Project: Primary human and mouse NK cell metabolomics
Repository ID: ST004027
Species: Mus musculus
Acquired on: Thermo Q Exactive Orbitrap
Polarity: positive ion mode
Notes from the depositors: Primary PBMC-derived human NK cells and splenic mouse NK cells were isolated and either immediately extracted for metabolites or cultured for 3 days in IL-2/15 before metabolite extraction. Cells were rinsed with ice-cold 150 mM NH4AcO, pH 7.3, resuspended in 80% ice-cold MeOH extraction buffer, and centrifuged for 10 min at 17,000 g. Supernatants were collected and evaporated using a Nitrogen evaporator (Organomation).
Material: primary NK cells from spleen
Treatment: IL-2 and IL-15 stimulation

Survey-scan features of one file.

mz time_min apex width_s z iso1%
139.075 23.24 6.0e4 18 1 11
180.138 23.24 5.8e4 16 1 14
90.092 23.24 5.5e4 21 - -
172.133 23.24 4.3e4 18 - -
209.165 23.24 3.9e4 16 - -
238.180 23.24 3.6e4 14 - -
388.226 23.24 3.5e4 16 1 35
291.243 23.24 2.8e4 11 - -
153.091 23.24 2.3e4 25 - -
195.138 23.24 2.3e4 16 - -
139.112 23.24 2.1e4 20 - -
138.091 23.27 3.6e5 14 1 9
391.284 23.27 3.3e5 21 1 27
154.123 23.27 1.0e5 20 1 13
113.108 23.27 8.4e4 11 1 8
164.107 23.27 6.2e4 16 1 10
168.138 23.27 4.8e4 18 - -
141.091 23.27 3.8e4 18 - -
252.159 23.27 3.5e4 14 - -
199.152 23.27 2.6e4 23 - -
196.170 23.27 2.6e4 16 - -
208.170 23.27 2.4e4 14 - -
192.138 23.27 2.3e4 18 - -
192.159 23.27 2.2e4 25 - -
150.091 23.32 2.1e5 16 1 10
114.092 23.32 8.6e4 130 - -
152.107 23.32 7.5e4 21 - -
237.196 23.32 5.2e4 18 1 15
115.123 23.32 4.3e4 23 - -
280.169 23.32 3.8e4 14 1 21
437.345 23.32 3.3e4 14 - -
165.102 23.32 3.2e4 16 - -
144.138 23.32 3.2e4 14 - -
143.154 23.32 2.6e4 18 - -
112.076 23.32 2.2e4 32 - -
247.180 23.32 2.1e4 14 - -
234.149 23.32 2.1e4 16 - -
136.112 23.36 2.8e5 11 1 10
139.123 23.36 6.8e4 35 - -
338.341 23.36 6.8e4 11 1 22
122.092 23.36 4.5e4 11 - -
100.076 23.36 3.8e4 30 - -
122.092 23.36 3.5e4 11 - -
210.185 23.36 2.8e4 14 - -
236.074 23.36 2.7e4 11 - -
123.094 23.36 2.1e4 14 - -
122.097 23.39 5.8e6 14 1 10
102.128 23.39 8.1e4 27 - -
151.087 23.39 8.1e4 16 1 6
124.076 23.39 7.1e4 20 - -
680.480 23.39 4.7e4 21 1 47
111.092 23.39 3.2e4 30 - -
125.071 23.39 3.0e4 23 - -
121.089 23.39 2.8e4 14 - -
169.134 23.39 2.3e4 30 - -
88.113 23.43 1.3e5 70 - -
97.076 23.43 2.3e4 49 - -
202.180 23.47 1.9e5 32 1 13
137.107 23.47 2.9e4 23 - -
210.197 23.47 2.8e4 37 - -
123.092 23.58 2.6e4 25 - -
88.076 23.70 9.7e4 245 - -
171.113 24.20 1.5e5 74 - -
171.113 24.48 1.6e5 14 - -
116.107 24.52 6.9e4 123 - -
476.306 24.55 3.2e4 86 - -
208.191 24.59 2.4e4 102 - -
171.113 24.71 1.5e5 16 - -
191.164 24.82 7.5e4 105 - -
83.061 24.86 1.8e5 178 - -
432.280 24.86 4.7e4 86 1 21
388.254 24.90 6.3e4 83 1 18
250.988 24.90 3.8e4 100 - -
122.097 24.94 3.0e5 67 - -
114.092 24.94 6.7e4 116 - -
344.227 24.98 6.0e4 88 1 18
256.175 24.98 2.7e4 88 - -
171.113 25.02 1.8e5 18 - -
300.201 25.02 4.7e4 86 - -
149.117 25.02 3.5e4 352 - -
239.149 25.06 2.8e4 88 - -
195.123 25.17 3.6e4 125 - -
88.113 25.21 1.1e5 74 - -
81.045 25.21 5.2e4 171 - -
122.097 25.36 3.1e5 44 - -
171.113 25.36 2.0e5 21 - -
230.248 25.67 2.1e4 37 1 17
102.128 25.75 9.3e4 67 - -
116.107 25.75 7.1e4 32 - -
146.980 25.90 3.4e4 159 - -
171.113 26.13 2.2e5 9 - -
114.092 26.13 6.6e4 39 - -
83.061 26.21 1.7e5 32 - -
88.113 26.25 1.4e5 35 - -
102.128 26.28 1.1e5 25 - -
116.107 26.28 8.8e4 32 - -
102.128 26.48 1.2e5 23 - -
171.113 26.52 2.3e5 25 - -
81.045 26.52 4.9e4 62 - -
84.081 26.56 3.7e4 254 - -
171.113 26.79 2.3e5 12 - -
102.128 26.82 1.4e5 16 - -
114.092 26.82 6.6e4 35 - -
228.232 26.82 2.2e4 43 1 22
116.107 26.90 1.1e5 57 1 7
186.222 26.98 6.0e4 180 1 14
171.113 27.02 2.4e5 19 - -
74.097 27.13 5.5e4 30 - -
171.113 27.51 2.6e5 45 - -
114.092 27.59 6.3e4 32 - -
102.128 27.62 1.5e5 45 - -
74.097 27.77 6.8e4 30 - -
